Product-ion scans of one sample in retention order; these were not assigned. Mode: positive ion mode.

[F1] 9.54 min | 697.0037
m/z 157.1025 35 / 389.2486 31 / 505.3508 44 / 573.5001 30 / 575.5199 34 / 597.4957 100 / 694.4474 32.

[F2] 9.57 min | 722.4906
m/z 95.0896 3 / 119.0865 5 / 121.1031 8 / 131.0873 3 / 133.1024 4 / 135.1173 10 / 149.1339 5 / 155.0116 3 / 161.1341 4 / 163.1509 3 / 183.0426 6 / 261.2229 12 / 262.2280 3 / 263.2365 4 / 317.2459 4 / 335.2629 17 / 336.2619 4 / 551.5069 3 / 595.3826 3 / 595.4769 100 / 596.4798 43 / 597.4867 11.

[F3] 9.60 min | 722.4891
m/z 81.0690 3 / 93.0721 6 / 107.0873 4 / 119.0863 4 / 121.1030 9 / 127.0174 3 / 133.1024 5 / 135.1180 7 / 145.1021 2 / 149.1323 4 / 155.0103 2 / 159.1209 4 / 163.1503 3 / 183.0427 8 / 261.2239 12 / 317.2496 4 / 335.2615 17 / 336.2668 4 / 551.5142 2 / 595.4794 100 / 596.4859 37 / 597.4902 9.

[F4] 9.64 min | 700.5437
m/z 244.2297 15 / 245.2313 4 / 259.2444 15 / 260.2500 4 / 264.2736 4 / 276.2708 100 / 277.2743 28 / 294.2819 19 / 322.2739 4 / 340.2876 13 / 365.1037 4 / 384.3285 4 / 401.3496 4 / 502.4696 33 / 503.4700 8 / 504.4835 11 / 520.4782 16 / 521.4836 6 / 573.4919 4 / 682.5401 7 / 683.5338 6 / 698.4709 4.

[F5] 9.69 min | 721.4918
m/z 107.0872 8 / 109.1029 4 / 121.1036 11 / 123.1174 4 / 131.0878 5 / 133.1019 4 / 135.1180 5 / 147.1167 4 / 159.1211 3 / 161.1344 4 / 175.1313 4 / 183.0447 9 / 243.2148 4 / 261.2233 13 / 335.2608 15 / 336.2649 4 / 576.5159 3 / 577.5182 11 / 595.4775 100 / 596.4853 45 / 597.4857 17 / 599.5148 4.

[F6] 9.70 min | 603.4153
m/z 157.1267 7 / 601.4753 5 / 603.4158 100.

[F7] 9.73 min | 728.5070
m/z 186.1262 3 / 313.2000 3 / 365.1070 4 / 389.2548 3 / 599.5086 7 / 600.5170 5 / 603.5413 6 / 604.5544 4 / 679.4686 3 / 728.5057 100.

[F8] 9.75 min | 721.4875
m/z 93.0740 5 / 107.0864 5 / 119.0869 4 / 121.1039 12 / 135.1183 11 / 149.1312 6 / 183.0443 7 / 243.2136 5 / 261.2227 16 / 317.2518 5 / 335.2605 16 / 447.3004 4 / 551.5012 5 / 576.5135 8 / 577.5115 13 / 595.4793 100 / 596.4785 36 / 597.4916 12 / 598.4967 4 / 621.4255 4 / 621.4742 4 / 721.4817 4.

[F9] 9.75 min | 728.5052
m/z 276.2712 6 / 313.2032 8 / 313.2725 5 / 337.1086 16 / 389.2576 8 / 447.2955 8 / 505.3474 6 / 563.3807 5 / 599.5059 6 / 603.5409 11 / 728.5028 100.

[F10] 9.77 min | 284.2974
m/z 84.0847 5 / 115.0556 4 / 116.9708 5 / 135.0436 11 / 143.0502 7 / 171.0454 5 / 173.0617 5 / 201.0535 23 / 210.8850 5 / 228.8931 5 / 266.2874 15 / 284.2970 100.

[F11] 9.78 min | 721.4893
m/z 81.0719 6 / 107.0865 8 / 121.1030 8 / 133.1033 7 / 135.1149 8 / 147.1152 4 / 149.1345 7 / 161.1347 4 / 183.0430 9 / 205.0748 4 / 261.2218 9 / 317.2472 5 / 335.2625 16 / 451.3747 6 / 575.5096 5 / 576.5124 5 / 577.5218 13 / 595.4773 100 / 596.4805 51 / 597.4878 16 / 599.5032 5 / 721.4905 7.

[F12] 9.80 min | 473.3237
m/z 249.0095 2 / 249.0706 16 / 250.0755 3 / 305.1346 48 / 306.1337 9 / 361.1969 100 / 362.1989 25 / 363.1744 3 / 363.2029 2 / 417.2596 20 / 418.2654 7 / 471.3433 2 / 473.3265 3.

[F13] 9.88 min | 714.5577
m/z 147.1161 4 / 247.2426 5 / 258.2428 20 / 259.2459 19 / 276.2706 100 / 277.2740 16 / 278.2765 4 / 294.2826 9 / 324.2915 4 / 336.2935 4 / 354.3037 16 / 355.3102 4 / 504.4823 7 / 516.4827 35 / 517.4865 17 / 518.4937 7 / 534.4929 24 / 535.4979 12 / 575.5090 27 / 576.5154 12 / 696.5511 13 / 697.5484 6.

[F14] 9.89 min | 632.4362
m/z 611.4130 3 / 632.4358 100.

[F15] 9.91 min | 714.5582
m/z 247.2432 5 / 258.2445 24 / 259.2443 20 / 262.2547 5 / 276.2711 100 / 277.2730 26 / 294.2830 12 / 295.2867 3 / 296.2601 4 / 324.2901 6 / 336.2942 3 / 354.3021 13 / 355.3076 6 / 516.4821 32 / 517.4879 11 / 518.4955 6 / 534.4944 22 / 535.4968 5 / 575.5090 15 / 576.5175 5 / 696.5463 10 / 697.5550 3.

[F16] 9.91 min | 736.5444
m/z 79.0663 2 / 87.0462 2 / 108.0858 2 / 117.0925 2 / 133.0853 2 / 175.1356 3 / 306.2820 5 / 307.2849 2 / 337.2779 3 / 595.4828 10 / 596.4738 4 / 597.4952 2 / 736.5408 100.

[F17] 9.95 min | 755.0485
m/z 117.0921 1 / 125.0022 2 / 184.0749 100 / 185.0769 3 / 186.1260 2 / 389.2575 1 / 447.2982 1 / 505.3398 1 / 679.4702 1.

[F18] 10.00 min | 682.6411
m/z 151.1505 5 / 245.2266 11 / 262.2539 41 / 263.2547 14 / 280.2643 75 / 281.2654 10 / 298.2763 39 / 299.2812 13 / 384.3860 7 / 385.3950 6 / 629.6097 6 / 646.6235 22 / 647.6302 14 / 664.5741 11 / 664.6316 100 / 665.6347 56 / 666.6356 11 / 679.4692 11 / 682.6406 23.

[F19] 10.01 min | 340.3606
m/z 88.0776 13 / 186.1157 2 / 270.3227 2 / 338.3443 8 / 340.3599 100.

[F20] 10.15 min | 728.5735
m/z 247.2424 4 / 259.2432 18 / 264.2712 4 / 272.2599 16 / 273.2646 5 / 276.2698 100 / 277.2731 24 / 294.2819 13 / 295.2846 4 / 310.2742 4 / 338.3084 6 / 350.3074 5 / 368.3184 19 / 369.3239 5 / 518.4978 4 / 530.4963 35 / 531.4996 13 / 532.5106 9 / 548.5081 22 / 549.5103 9 / 710.5638 13 / 711.5649 6.

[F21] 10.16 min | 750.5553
m/z 133.0894 1 / 146.0948 1 / 177.1163 1 / 184.0767 1 / 578.5173 1 / 748.4905 1 / 750.5558 100.

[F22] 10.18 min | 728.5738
m/z 247.2439 4 / 259.2436 13 / 260.2469 3 / 272.2603 19 / 273.2629 3 / 276.2704 100 / 277.2735 20 / 294.2818 11 / 295.2829 3 / 310.2780 3 / 338.3091 5 / 350.3082 4 / 368.3187 16 / 369.3217 4 / 530.4980 28 / 531.4995 11 / 532.5106 8 / 533.5157 3 / 548.5087 18 / 549.5091 6 / 710.5624 9 / 711.5646 4.

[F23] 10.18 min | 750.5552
m/z 124.0791 1 / 184.0763 1 / 496.3255 1 / 578.5246 1 / 748.4580 1 / 748.7308 1 / 748.9865 1 / 750.5556 100.

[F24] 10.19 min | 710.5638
m/z 248.2474 5 / 259.2417 10 / 272.2596 15 / 276.2704 100 / 277.2718 23 / 278.2795 5 / 294.2760 11 / 295.2830 5 / 338.3087 9 / 368.3177 9 / 530.4980 21 / 531.5007 12 / 532.5065 6 / 533.5203 5 / 548.5101 5 / 583.4853 10 / 597.4962 5 / 710.5598 13.

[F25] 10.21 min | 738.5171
m/z 95.0879 6 / 102.0648 7 / 124.0810 8 / 146.0968 14 / 148.9993 17 / 149.1336 7 / 163.1504 13 / 207.7873 8 / 304.2645 7 / 306.2815 20 / 307.2742 7 / 335.2605 8 / 337.2776 14 / 338.2826 6 / 571.4753 6 / 595.4830 23 / 596.4786 6 / 597.4927 100 / 598.4960 68 / 599.5026 13 / 601.5289 9 / 617.4592 7.

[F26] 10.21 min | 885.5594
m/z 533.2230 1 / 547.2358 12 / 548.2451 5 / 579.2688 5 / 580.2690 1 / 605.2460 1 / 606.2505 9 / 607.2597 100 / 608.1633 1 / 608.2633 37 / 609.2714 7 / 610.2740 2 / 857.5670 3 / 858.5600 1 / 883.5909 1 / 883.9178 1 / 885.5587 7.

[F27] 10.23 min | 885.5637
m/z 545.2245 1 / 547.2399 16 / 548.2434 6 / 579.2711 4 / 580.2612 1 / 605.2447 1 / 606.2526 15 / 607.1326 2 / 607.2605 100 / 608.2623 38 / 609.2673 10 / 610.2716 1 / 857.5626 5 / 858.5684 2 / 885.5632 8.

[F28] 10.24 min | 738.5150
m/z 95.0899 5 / 124.0827 8 / 133.0848 7 / 148.9977 11 / 190.1205 6 / 195.0070 7 / 222.7971 6 / 304.2597 6 / 306.2788 20 / 307.2881 10 / 308.2950 6 / 335.2587 10 / 337.2791 21 / 338.2814 7 / 571.4769 6 / 595.4819 31 / 596.4798 10 / 597.4939 100 / 598.4962 46 / 599.5146 13 / 617.4657 8 / 679.4628 7.

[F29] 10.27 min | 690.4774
m/z 157.1255 6 / 190.9022 7 / 549.4825 7 / 550.5032 4 / 573.4907 12 / 595.4763 6 / 690.4753 100.

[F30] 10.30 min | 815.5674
m/z 115.0749 3 / 117.0914 5 / 157.1012 3 / 175.1327 4 / 184.0756 10 / 186.1239 3 / 337.1049 4 / 389.2520 4 / 429.2804 3 / 447.2990 4 / 505.3417 6 / 563.3774 3 / 621.4255 4 / 679.4713 4 / 737.5114 5 / 795.5457 4 / 812.6186 4 / 813.6260 3 / 815.5659 100.

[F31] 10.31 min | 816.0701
m/z 117.0917 5 / 175.1361 3 / 176.1417 2 / 184.0762 6 / 186.1238 4 / 337.1025 4 / 365.1111 2 / 371.2466 2 / 389.2525 3 / 447.2957 3 / 505.3385 4 / 506.3460 2 / 563.3804 5 / 621.4319 4 / 673.6191 2 / 679.4350 2 / 679.4690 3 / 680.4710 3 / 737.5080 2 / 795.5453 3 / 814.5598 13 / 816.0681 100.

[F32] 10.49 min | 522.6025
m/z 520.5850 16 / 522.6017 100.

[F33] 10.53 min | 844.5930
m/z 117.0911 6 / 157.1042 3 / 175.1352 4 / 186.1273 3 / 215.1474 2 / 389.2623 3 / 447.2930 3 / 448.3019 3 / 505.3436 4 / 551.5049 2 / 563.3832 3 / 564.3815 2 / 575.5111 3 / 576.5079 3 / 617.5128 6 / 621.4294 2 / 657.5956 2 / 679.4626 7 / 737.5250 2 / 738.4929 2 / 795.5500 2 / 844.5854 100.

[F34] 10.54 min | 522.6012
m/z 190.9035 5 / 270.3184 9 / 520.5884 9 / 522.6023 100.

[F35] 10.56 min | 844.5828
m/z 117.0892 4 / 124.0825 2 / 168.1068 2 / 175.1341 4 / 206.1372 3 / 233.1758 2 / 273.1855 2 / 331.2232 2 / 389.2525 7 / 447.2939 7 / 505.3379 4 / 563.3770 3 / 575.5071 5 / 617.5107 6 / 618.5132 4 / 621.4224 4 / 622.4261 2 / 679.4774 2 / 737.5038 3 / 738.5116 3 / 795.5502 5 / 844.5864 100.

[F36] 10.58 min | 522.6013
m/z 190.9042 4 / 520.4109 4 / 520.5914 12 / 522.6013 100.

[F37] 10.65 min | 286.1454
m/z 115.0563 15 / 115.9619 11 / 116.9718 9 / 118.9669 8 / 135.0456 33 / 138.0938 8 / 143.0514 22 / 171.0453 19 / 173.0587 7 / 201.0571 100 / 202.0584 13 / 210.8851 14 / 220.8732 9 / 228.8961 27 / 230.8863 8 / 233.9012 17 / 238.8772 10 / 246.9082 9 / 256.8927 13 / 284.3026 8 / 284.3342 12 / 286.1469 18.

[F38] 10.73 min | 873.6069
m/z 157.1234 4 / 175.1344 7 / 389.2506 4 / 447.2936 7 / 505.3442 4 / 533.2576 5 / 534.2652 5 / 563.3781 5 / 564.3997 3 / 575.4970 4 / 592.2780 7 / 593.2807 24 / 594.2849 15 / 595.2961 4 / 621.4200 4 / 679.4648 4 / 737.5016 6 / 869.5690 9 / 870.5725 36 / 871.1436 4 / 871.5674 9 / 873.6077 100.

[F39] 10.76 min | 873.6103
m/z 117.0935 3 / 133.0863 2 / 175.1326 3 / 186.1259 3 / 313.2011 2 / 447.2961 5 / 505.3311 5 / 533.2473 4 / 534.2538 3 / 563.3782 5 / 592.2783 5 / 593.2788 18 / 594.2839 10 / 595.2840 3 / 621.4282 3 / 680.4762 2 / 737.5052 4 / 853.5955 3 / 869.5672 6 / 870.5704 18 / 871.5711 8 / 873.6069 100.

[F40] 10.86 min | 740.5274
m/z 95.0860 4 / 102.0709 5 / 109.1009 4 / 135.1170 4 / 137.1340 5 / 149.0000 12 / 245.2269 4 / 263.2386 13 / 264.2443 4 / 306.2797 10 / 319.2631 4 / 337.2760 14 / 595.4838 8 / 597.4949 5 / 599.5096 100 / 600.5128 53 / 601.5116 9 / 602.5120 5 / 617.4608 10 / 619.4755 7 / 737.5060 8 / 738.5049 5.

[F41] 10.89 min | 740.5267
m/z 81.0695 3 / 95.0866 4 / 107.0863 3 / 109.1025 3 / 123.1164 4 / 133.0820 3 / 135.1175 4 / 137.1334 3 / 148.9986 9 / 263.2411 11 / 306.2813 6 / 337.2761 9 / 438.2887 2 / 595.4750 3 / 597.4969 8 / 598.4913 3 / 599.5081 100 / 600.5114 53 / 601.5140 10 / 617.4592 5 / 619.4697 4 / 737.5121 5.

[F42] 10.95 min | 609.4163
m/z 146.0973 5 / 409.7708 5 / 447.2909 7 / 564.3932 5 / 607.4161 6 / 609.4167 100.

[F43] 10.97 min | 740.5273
m/z 81.0725 3 / 95.0866 3 / 109.1020 3 / 119.0845 2 / 121.1032 2 / 148.9973 12 / 168.1076 3 / 175.1472 2 / 245.2259 2 / 263.2332 8 / 306.2837 4 / 337.2779 6 / 595.4744 2 / 597.4945 13 / 598.4932 5 / 599.5061 100 / 600.5129 42 / 601.5107 13 / 602.5266 2 / 619.4767 8 / 737.2366 3 / 737.5015 3.

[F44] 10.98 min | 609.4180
m/z 389.2573 6 / 409.7716 4 / 438.2890 3 / 447.2916 4 / 563.3762 6 / 607.3922 4 / 609.4149 100.

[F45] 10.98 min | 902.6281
m/z 157.1032 4 / 157.1244 3 / 186.1256 4 / 215.1449 3 / 233.1761 7 / 389.2454 4 / 447.2936 4 / 505.3336 4 / 506.3454 2 / 563.3859 7 / 564.3859 3 / 575.5040 14 / 576.5141 4 / 621.4175 5 / 679.4717 4 / 737.5071 4 / 738.5137 3 / 795.5718 4 / 900.1484 3 / 900.6557 3 / 902.6269 100.

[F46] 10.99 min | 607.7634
m/z 175.1302 62 / 389.2526 100 / 467.3105 56 / 505.3441 88 / 563.3877 87 / 605.4206 72.

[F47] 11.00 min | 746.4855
m/z 102.0676 4 / 124.0830 8 / 148.9986 100 / 168.1088 5 / 175.1340 4 / 190.1261 7 / 351.2260 5 / 380.2445 5 / 465.2396 6 / 467.2637 8 / 563.3801 5 / 597.4887 27 / 598.4955 15 / 601.5156 5 / 602.5272 6 / 617.4616 7 / 619.4752 67 / 620.4788 22 / 621.4872 12 / 679.4652 5 / 743.4608 6 / 746.4883 45.

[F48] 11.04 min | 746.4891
m/z 124.0811 5 / 148.9980 100 / 167.0093 8 / 263.2373 5 / 380.2489 6 / 380.7486 4 / 438.2875 6 / 465.2393 15 / 467.2557 10 / 467.3051 4 / 496.3271 4 / 597.4916 35 / 598.5021 11 / 617.4637 7 / 619.4729 77 / 620.4772 26 / 621.4855 6 / 637.4940 4 / 743.4734 6 / 744.4738 4 / 744.8426 6 / 746.4860 41.

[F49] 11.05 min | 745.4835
m/z 148.9988 100 / 167.0067 5 / 263.2412 4 / 409.2673 4 / 465.2370 6 / 466.2426 5 / 467.2501 10 / 485.2724 4 / 597.4908 17 / 598.4965 13 / 599.5044 8 / 600.5096 8 / 601.5113 15 / 602.5234 5 / 617.4650 6 / 619.4755 69 / 620.4773 35 / 621.4808 9 / 637.4802 5 / 737.5129 4 / 743.4717 7 / 745.4805 82.

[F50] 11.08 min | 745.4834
m/z 124.0814 5 / 133.0891 4 / 148.9982 100 / 167.0089 10 / 409.2711 4 / 465.2391 14 / 467.2546 7 / 467.8176 3 / 468.2581 6 / 597.4919 25 / 598.4948 19 / 599.5004 6 / 600.5154 9 / 601.5132 15 / 617.4578 5 / 619.4760 74 / 620.4743 30 / 621.4817 11 / 637.4786 6 / 638.4921 3 / 743.4706 8 / 745.4822 86.

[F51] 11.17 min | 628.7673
m/z 117.0900 3 / 380.2442 4 / 389.2519 3 / 409.2731 6 / 438.2928 6 / 447.2988 3 / 467.8166 3 / 496.8423 3 / 505.3421 4 / 563.3828 4 / 621.4285 4 / 626.4296 3 / 628.7639 100.

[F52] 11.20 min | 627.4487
m/z 99.0818 9 / 157.1017 16 / 175.1280 11 / 371.2403 10 / 389.2564 13 / 438.2852 10 / 447.3015 28 / 467.3162 16 / 496.8352 11 / 505.3464 9 / 542.0216 11 / 563.3843 10 / 622.4224 10 / 624.0351 100 / 625.0240 12.

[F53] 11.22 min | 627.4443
m/z 380.2451 16 / 389.2508 11 / 438.2916 10 / 447.2946 19 / 467.3148 11 / 467.8188 8 / 496.3319 13 / 505.3332 22 / 542.0116 12 / 621.4193 17 / 623.9485 9 / 624.0379 100 / 624.3771 11 / 625.0320 14 / 625.4031 9.

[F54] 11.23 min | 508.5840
m/z 254.2446 5 / 506.5664 7 / 508.5837 100.

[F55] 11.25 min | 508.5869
m/z 506.5743 6 / 508.5866 100.

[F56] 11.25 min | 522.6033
m/z 256.2690 4 / 519.3563 5 / 520.5855 16 / 522.6026 100.

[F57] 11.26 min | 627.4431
m/z 380.2482 8 / 389.2584 10 / 409.2669 11 / 438.2904 10 / 467.3109 9 / 496.3309 10 / 542.0153 16 / 621.4230 11 / 624.0389 100 / 624.3874 16 / 625.0424 16.

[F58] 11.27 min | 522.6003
m/z 270.3193 7 / 520.5901 13 / 522.6017 100.

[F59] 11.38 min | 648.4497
m/z 380.2491 5 / 389.2485 5 / 438.2929 8 / 445.2794 4 / 447.3022 7 / 505.3301 4 / 554.3726 4 / 563.3724 6 / 648.4472 100.

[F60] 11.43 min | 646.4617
m/z 124.0831 45 / 157.1020 71 / 313.2049 79 / 380.2475 59 / 389.2519 76 / 409.2774 86 / 438.3010 68 / 438.7904 51 / 447.2909 100 / 496.3292 44 / 505.3362 62 / 563.3793 70 / 621.4123 62 / 632.0822 46 / 644.0223 82 / 644.4205 60.

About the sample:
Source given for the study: food metagenome
Instrument: maXis
Extract: ethanol
Method: dilution 1x
Project: GFOP - Food - Plate16 fruit/veg
